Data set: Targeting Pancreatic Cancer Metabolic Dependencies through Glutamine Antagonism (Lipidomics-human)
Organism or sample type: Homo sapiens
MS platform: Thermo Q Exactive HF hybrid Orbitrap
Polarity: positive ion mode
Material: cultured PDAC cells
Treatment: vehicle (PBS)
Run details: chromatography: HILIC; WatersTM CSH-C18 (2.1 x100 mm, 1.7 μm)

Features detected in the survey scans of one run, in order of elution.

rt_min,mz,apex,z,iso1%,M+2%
24.84,656.7994,2.2e4,-,-,-
24.86,592.8014,1.7e5,-,-,-
24.86,414.8490,1.5e5,-,-,-
24.86,632.8455,1.3e5,-,-,-
24.86,77.7718,1.2e5,-,-,-
24.86,77.7487,1.1e5,-,-,-
24.86,546.7921,8.3e4,-,-,-
24.86,636.7920,7.4e4,-,-,-
24.86,454.8412,7.0e4,-,-,-
24.86,738.8098,6.8e4,-,-,-
24.86,252.9154,6.7e4,-,-,-
24.86,121.5021,6.6e4,-,-,-
24.86,77.7380,6.5e4,-,-,-
24.86,121.5456,6.4e4,-,-,-
24.86,413.8592,6.4e4,-,-,-
24.86,665.8180,5.5e4,-,-,-
24.86,466.8409,5.4e4,-,-,-
24.86,541.8185,5.3e4,-,-,-
24.86,698.7907,5.1e4,-,-,-
24.86,499.8270,5.0e4,-,-,-
24.86,169.9799,5.0e4,-,-,-
24.86,129.3009,5.0e4,-,-,-
24.86,581.8362,4.8e4,-,-,-
24.86,612.8367,4.3e4,-,-,-
24.86,443.8365,4.3e4,-,-,-
24.86,594.8008,4.2e4,-,-,-
24.86,77.7596,4.2e4,-,-,-
24.86,526.8303,4.0e4,-,-,-
24.86,175.1189,3.7e4,-,-,-
24.86,358.9176,3.6e4,-,-,-
24.86,236.0724,3.3e4,-,-,-
24.86,727.8188,3.2e4,-,-,-
24.86,484.8944,3.2e4,-,-,-
24.86,130.1419,3.2e4,-,-,-
24.86,623.8275,3.0e4,-,-,-
24.86,528.8544,2.8e4,-,-,-
24.86,121.4343,2.8e4,-,-,-
24.86,121.5273,2.8e4,-,-,-
24.86,121.5174,2.6e4,-,-,-
24.86,426.8677,2.5e4,-,-,-
24.86,121.4723,2.5e4,-,-,-
24.86,77.7464,2.1e4,-,-,-
24.86,123.0806,2.0e4,-,-,-
24.86,316.9060,2.0e4,-,-,-
24.86,645.8084,2.0e4,-,-,-
24.89,526.8817,1.1e5,-,-,-
24.89,334.8641,1.1e5,-,-,-
24.89,77.7710,9.0e4,-,-,-
24.89,77.7487,7.3e4,-,-,-
24.89,121.4751,7.3e4,-,-,-
24.89,348.8775,6.6e4,-,-,-
24.89,393.8629,6.5e4,-,-,-
24.89,121.4540,6.2e4,-,-,-
24.89,77.7831,6.2e4,-,-,-
24.89,698.7658,6.0e4,-,-,-
24.89,435.8538,5.9e4,-,-,-
24.89,121.5424,5.9e4,-,-,-
24.89,539.8455,4.6e4,-,-,-
24.89,884.7919,4.0e4,-,-,-
24.89,121.5096,3.7e4,-,-,-
24.89,643.8360,3.5e4,-,-,-
24.89,760.7919,3.5e4,-,-,-
24.89,519.8234,3.5e4,-,-,-
24.89,121.5248,3.4e4,-,-,-
24.89,390.8542,3.4e4,-,-,-
24.89,782.7738,3.1e4,-,-,-
24.89,121.5407,3.1e4,-,-,-
24.89,550.8366,3.0e4,-,-,-
24.89,77.7261,2.9e4,-,-,-
24.89,77.7725,2.9e4,-,-,-
24.89,121.5318,2.8e4,-,-,-
24.89,102.9746,2.7e4,-,-,-
24.89,696.8182,2.4e4,-,-,-
24.89,778.8271,2.3e4,-,-,-
24.89,603.8174,2.0e4,-,-,-
24.89,93.4749,2.0e4,-,-,-
24.89,77.7531,1.9e4,-,-,-
24.91,212.9355,1.7e5,-,-,-
24.91,358.8792,1.0e5,-,-,-
24.91,121.4778,1.0e5,-,-,-
24.91,77.7704,1.0e5,-,-,-
24.91,121.5001,9.9e4,-,-,-
24.91,359.2395,7.8e4,-,-,-
24.91,480.8205,7.7e4,-,-,-
24.91,77.7367,6.1e4,-,-,-
24.91,248.9305,6.1e4,-,-,-
24.91,121.5437,6.0e4,-,-,-
24.91,128.6076,5.2e4,-,-,-
24.91,694.8459,5.0e4,-,-,-
24.91,164.9300,4.8e4,-,-,-
24.91,130.9666,4.2e4,-,-,-
24.91,142.9668,3.9e4,-,-,-
24.91,74.1087,3.9e4,-,-,-
24.91,497.8546,3.6e4,-,-,-
24.91,266.8801,3.3e4,-,-,-
24.91,398.8842,3.0e4,-,-,-
24.91,622.7786,2.8e4,-,-,-
24.91,968.7734,2.7e4,-,-,-
24.91,634.8182,2.7e4,-,-,-
24.91,496.8188,2.7e4,-,-,-
